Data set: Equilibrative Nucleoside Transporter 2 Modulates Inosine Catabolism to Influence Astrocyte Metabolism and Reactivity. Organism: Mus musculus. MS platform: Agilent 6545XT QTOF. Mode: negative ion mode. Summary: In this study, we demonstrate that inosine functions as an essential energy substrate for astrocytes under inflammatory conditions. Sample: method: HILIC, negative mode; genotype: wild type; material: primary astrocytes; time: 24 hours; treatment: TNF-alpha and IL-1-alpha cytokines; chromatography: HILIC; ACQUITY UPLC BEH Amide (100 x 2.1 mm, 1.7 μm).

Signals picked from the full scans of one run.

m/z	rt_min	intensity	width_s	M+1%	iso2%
742.8	3.29	4.8e2	6	-	-
842.8	3.29	4.5e2	3	-	-
337.0	3.29	3.8e2	2	-	-
115.0	3.30	1.4e3	5	-	-
159.0	3.30	6.2e2	5	-	-
492.9	3.30	5.5e2	9	-	-
938.7	3.30	4.0e2	5	-	-
840.7	3.30	3.9e2	4	-	-
506.9	3.30	4.1e3	9	11	-
588.8	3.30	3.6e3	10	11	-
590.8	3.30	1.5e3	10	-	-
508.9	3.30	1.3e3	8	-	-
687.8	3.30	6.1e2	12	-	-
310.9	3.31	2.8e3	10	-	-
312.9	3.31	5.6e2	12	-	-
903.7	3.31	3.9e2	3	-	-
784.8	3.32	4.6e3	17	14	-
408.9	3.32	4.5e3	10	7	24
686.8	3.33	5.5e3	13	-	-
604.9	3.33	2.2e3	13	-	-
690.8	3.33	4.9e2	13	-	-
1002.7	3.33	3.6e2	2	-	-
982.7	3.34	2.6e3	19	-	-
688.8	3.34	2.4e3	13	-	-
842.8	3.35	7.3e3	3	-	-
882.8	3.35	2.9e3	20	20	-
786.8	3.35	2.3e3	20	-	-
886.8	3.35	5.9e2	19	-	-
980.7	3.35	3.1e3	19	25	-
984.7	3.35	7.0e2	20	-	-
1082.7	3.35	4.3e2	19	-	-
884.8	3.36	1.9e3	20	21	-
1078.7	3.38	1.3e3	19	38	-
1080.7	3.38	1.2e3	19	26	-
1276.7	3.38	5.0e2	18	-	-
160.0	3.39	6.7e2	20	-	-
787.8	3.39	4.0e2	8	-	-
983.7	3.40	5.5e2	18	-	-
1274.7	3.40	3.9e2	18	-	-
1178.7	3.40	7.5e2	19	-	-
